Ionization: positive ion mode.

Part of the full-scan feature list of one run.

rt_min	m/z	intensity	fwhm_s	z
4.82	759.169	1.6e2	4	-
4.82	415.977	8.9e1	6	-
4.82	761.172	8.7e1	5	-
4.82	434.113	6.8e1	3	-
4.82	202.127	6.5e1	32	-
4.83	703.151	2.4e2	2	1
4.83	363.070	2.4e2	3	-
4.83	730.092	1.9e2	3	1
4.83	1070.169	1.5e2	2	-
4.83	379.045	1.5e2	3	-
4.83	771.105	1.2e2	3	1
4.83	373.077	1.0e2	3	-
4.83	392.045	9.6e1	5	-
4.83	715.033	8.6e1	3	-
4.83	477.039	7.8e1	5	1
4.83	415.019	7.0e1	2	-
4.83	369.015	5.8e1	5	-
4.83	790.126	5.6e1	3	-
4.83	531.028	5.0e1	3	-
4.84	395.039	2.2e2	3	-
4.84	355.016	2.0e2	5	-
4.84	207.413	1.9e2	2	-
4.84	207.985	1.7e2	2	-
4.84	233.973	1.3e2	6	-
4.84	436.026	1.3e2	5	-
4.84	748.104	1.2e2	3	1
4.84	398.025	1.1e2	4	-
4.84	325.055	1.0e2	3	-
4.84	1074.172	9.7e1	2	-
4.84	371.028	7.6e1	4	-
4.84	769.090	7.1e1	3	-
4.84	441.027	6.1e1	5	-
4.84	619.085	5.5e1	2	-
4.84	435.028	4.6e1	2	-
4.84	187.982	4.5e1	6	-
4.85	809.334	1.2e2	4	-
4.85	734.098	1.0e2	5	-
4.85	760.172	5.3e1	5	-
4.85	825.327	1.3e2	4	-
4.85	707.091	1.0e2	3	-
4.85	251.184	5.4e1	4	-
4.85	514.257	5.2e1	3	-
4.86	763.167	9.9e1	3	-
4.86	530.247	7.8e1	4	-
4.86	765.161	4.7e1	3	-
4.87	496.253	7.1e1	3	-
4.87	538.838	5.4e1	5	2
4.88	423.077	7.1e1	3	-
4.89	561.167	6.3e1	4	-
4.91	358.114	1.2e2	3	-
4.91	531.032	1.1e2	3	-
4.91	741.081	1.0e2	4	-
4.91	209.072	6.8e1	5	-
4.91	947.301	4.5e1	2	-
4.91	436.018	1.8e2	3	-
4.91	363.069	1.7e2	3	-
4.91	730.091	1.5e2	3	1
4.91	379.045	1.2e2	3	-
4.91	734.083	1.0e2	5	-
4.91	431.029	1.0e2	4	-
4.91	401.007	8.8e1	5	-
4.91	1079.176	4.8e1	4	-
4.92	690.207	9.9e1	3	-
4.92	401.001	8.9e1	5	-
4.93	572.038	1.7e2	3	-
4.93	578.034	1.7e2	3	-
4.93	571.031	1.4e2	4	-
4.93	753.068	8.7e1	3	1
4.93	752.080	6.5e1	3	-
4.94	583.069	1.5e2	2	-
4.94	235.971	1.5e2	5	-
4.94	207.991	1.3e2	2	-
4.94	448.960	1.2e2	4	-
4.94	116.037	1.2e2	4	-
4.94	137.993	1.1e2	4	-
4.94	585.057	1.0e2	3	-
4.94	146.999	8.2e1	4	-
4.94	237.969	8.1e1	3	-
4.94	290.970	7.7e1	3	-
4.94	118.069	7.0e1	4	-
4.94	236.960	7.0e1	3	-
4.94	318.965	6.2e1	4	-
4.94	184.046	5.8e1	5	-
4.94	460.004	5.4e1	3	-
4.94	454.991	5.2e1	4	-
4.95	161.954	2.1e2	4	-
4.95	200.019	1.9e2	3	-
4.95	458.991	1.9e2	4	-
4.95	234.965	1.8e2	3	-
4.95	115.039	1.8e2	3	-
4.95	322.960	1.3e2	4	-
4.95	277.963	1.0e2	3	-
4.95	163.950	1.0e2	4	-
4.95	467.993	9.8e1	3	-
4.95	292.943	8.5e1	3	-
4.95	500.964	8.5e1	3	-
4.95	204.993	6.5e1	3	-
4.95	251.964	5.4e1	4	-
4.95	114.299	5.1e1	2	-
4.96	138.986	1.1e2	3	-
